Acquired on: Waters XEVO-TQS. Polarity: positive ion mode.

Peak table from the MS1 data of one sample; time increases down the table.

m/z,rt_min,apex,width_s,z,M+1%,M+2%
407.213,19.13,9.0e6,10,-,-,-
319.462,19.13,7.7e6,7,-,-,-
392.875,19.13,7.5e6,7,-,-,-
564.793,19.13,7.0e6,15,-,-,-
139.671,19.13,6.3e6,6,-,-,-
111.189,19.13,5.7e6,13,-,-,-
406.765,19.15,9.0e6,8,-,-,-
139.735,19.15,8.7e6,5,-,-,-
564.409,19.15,7.5e6,15,-,-,-
370.666,19.15,7.3e6,5,-,-,-
564.345,19.15,7.0e6,15,-,-,-
393.195,19.15,6.8e6,5,-,-,-
554.744,19.15,6.6e6,6,-,-,-
540.151,19.15,6.5e6,8,-,-,-
564.217,19.15,6.4e6,18,-,-,-
572.410,19.15,6.3e6,6,-,-,-
140.055,19.15,5.9e6,4,-,-,-
371.114,19.17,8.8e6,12,-,-,-
370.858,19.17,8.3e6,12,-,-,-
572.794,19.17,8.1e6,5,-,-,-
318.565,19.17,7.9e6,8,-,-,-
370.922,19.17,7.8e6,14,-,-,-
370.730,19.17,7.6e6,13,-,-,-
575.866,19.17,7.4e6,4,-,-,-
139.991,19.17,6.9e6,7,-,-,-
370.986,19.17,6.9e6,14,-,-,-
100.436,19.17,6.7e6,8,-,-,-
576.122,19.17,5.5e6,7,-,-,-
371.178,19.18,9.1e6,7,-,-,-
572.730,19.18,8.1e6,5,-,-,-
54.928,19.18,7.1e6,6,-,-,-
572.154,19.20,6.4e6,5,-,-,-
177.050,19.20,4.5e6,11,-,-,-
166.873,19.22,4.3e6,19,-,-,-
176.986,19.22,3.9e6,13,-,-,-
554.680,19.23,5.8e6,10,-,-,-
495.860,19.23,3.3e6,17,-,-,-
124.886,19.25,6.5e6,15,-,-,-
167.001,19.25,4.6e6,20,-,-,-
124.822,19.25,3.7e6,15,-,-,-
